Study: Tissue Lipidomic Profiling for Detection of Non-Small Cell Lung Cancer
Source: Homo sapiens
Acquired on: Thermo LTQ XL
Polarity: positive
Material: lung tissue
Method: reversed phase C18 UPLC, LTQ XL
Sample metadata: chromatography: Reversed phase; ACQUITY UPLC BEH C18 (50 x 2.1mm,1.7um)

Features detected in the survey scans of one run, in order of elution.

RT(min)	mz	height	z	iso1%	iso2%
14.24	662.6265	1.2e4	-	-	-
14.24	844.6917	1.2e4	1	41	-
14.24	801.6961	8.6e3	-	-	-
14.24	802.6559	8.2e3	-	-	-
14.24	612.5446	7.1e3	-	-	-
14.24	313.2778	6.7e3	-	-	-
14.24	577.5247	6.6e3	-	-	-
14.24	783.6311	6.3e3	-	-	-
14.24	612.5875	6.2e3	-	-	-
14.24	748.6014	5.1e3	-	-	-
14.29	617.5191	4.4e4	1	24	-
14.29	870.6444	9.4e3	1	67	-
14.29	844.7077	8.5e3	-	-	-
14.29	806.6293	8.0e3	-	-	-
14.29	734.5907	6.6e3	-	-	-
14.29	648.6349	5.5e3	-	-	-
14.29	633.4919	4.2e3	-	-	-
14.33	806.6159	5.9e4	1	29	-
14.33	801.6640	2.6e4	-	-	-
14.33	622.5837	1.3e4	1	29	-
14.33	870.6270	1.2e4	1	34	-
14.33	596.5661	8.8e3	-	-	-
14.33	818.6762	6.2e3	-	-	-
14.33	902.7030	4.6e3	-	-	-
14.38	786.6065	1.1e4	-	-	-
14.38	622.6184	7.2e3	-	-	-
14.38	807.6324	7.0e3	-	-	-
14.38	675.6807	6.9e3	-	-	-
14.38	758.5747	6.3e3	-	-	-
14.42	826.6774	3.6e4	1	33	-
14.42	800.6621	2.5e4	-	-	-
14.42	760.5923	2.5e4	1	31	-
14.42	827.6944	1.1e4	-	-	-
14.42	828.7145	1.1e4	-	-	-
14.42	790.5807	8.2e3	-	-	-
14.42	804.6903	6.0e3	-	-	-
14.47	756.5996	5.1e4	1	21	-
14.47	698.2609	1.8e4	-	-	-
14.47	802.6970	8.9e3	-	-	-
14.47	698.6127	6.4e3	-	-	-
14.47	680.4846	5.8e3	-	-	-
14.47	700.2565	4.2e3	-	-	-
14.51	649.5998	9.6e3	-	-	-
14.56	814.6563	6.2e4	1	21	59
14.56	835.6679	5.1e4	1	29	-
14.56	102.0919	5.1e4	-	-	-
14.56	883.6506	4.8e4	-	-	-
14.56	811.6966	3.8e4	-	-	-
14.56	203.5506	3.2e4	-	-	-
14.56	825.6628	2.9e4	2	68	-
14.56	814.6094	2.1e4	-	-	-
14.56	203.4256	1.9e4	-	-	-
14.56	892.6818	1.7e4	-	-	-
14.56	813.4143	1.3e4	2	121	-
14.56	814.8529	1.3e4	-	-	-
14.56	813.4351	1.2e4	2	89	-
14.56	813.9602	1.1e4	-	-	-
14.56	814.0324	1.1e4	-	-	-
14.56	197.2570	1.0e4	-	-	-
14.56	813.3625	1.0e4	-	-	-
14.56	813.3811	9.7e3	2	106	-
14.56	814.8319	9.0e3	-	-	-
14.56	813.9956	8.9e3	2	110	-
14.56	836.6859	8.1e3	-	-	-
14.56	813.4439	7.3e3	1	71	-
14.56	203.6756	6.9e3	-	-	-
14.56	706.5785	6.8e3	-	-	-
14.56	199.1133	6.5e3	-	-	-
14.60	842.0711	4.0e4	-	-	-
14.60	843.1242	3.6e4	-	-	-
14.60	841.0201	3.6e4	-	-	-
14.60	789.5876	3.3e4	-	-	-
14.60	785.7818	3.3e4	-	-	-
14.60	842.6671	3.0e4	1	34	-
14.60	839.9713	2.5e4	-	-	-
14.60	184.0753	1.2e4	-	-	-
14.60	813.4718	4.7e3	2	130	-
14.64	628.6092	5.9e4	-	-	-
14.64	813.6433	4.9e4	1	66	30
14.64	813.6699	4.8e4	1	46	27
14.64	786.7309	4.5e4	-	-	-
14.64	788.6336	4.4e4	1	73	-
14.64	786.6819	2.6e4	-	-	-
14.64	814.7966	1.9e4	-	-	-
14.64	811.5991	1.6e4	-	-	-
14.64	813.6160	1.6e4	-	-	-
14.64	816.8038	1.6e4	-	-	-
14.64	810.6553	1.4e4	-	-	-
14.64	200.1345	1.2e4	-	-	-
14.64	810.6038	1.2e4	-	-	-
14.64	838.6633	1.0e4	-	-	-
14.64	813.5425	7.8e3	1	64	-
14.64	196.9225	7.7e3	-	-	-
14.64	766.6312	7.2e3	-	-	-
14.64	200.2627	5.9e3	-	-	-
14.64	792.5631	5.3e3	-	-	-
14.64	835.6872	4.9e3	-	-	-
14.68	787.7099	2.7e4	1	46	-
14.68	602.5924	7.0e3	-	-	-
14.68	809.6564	5.9e3	-	-	-
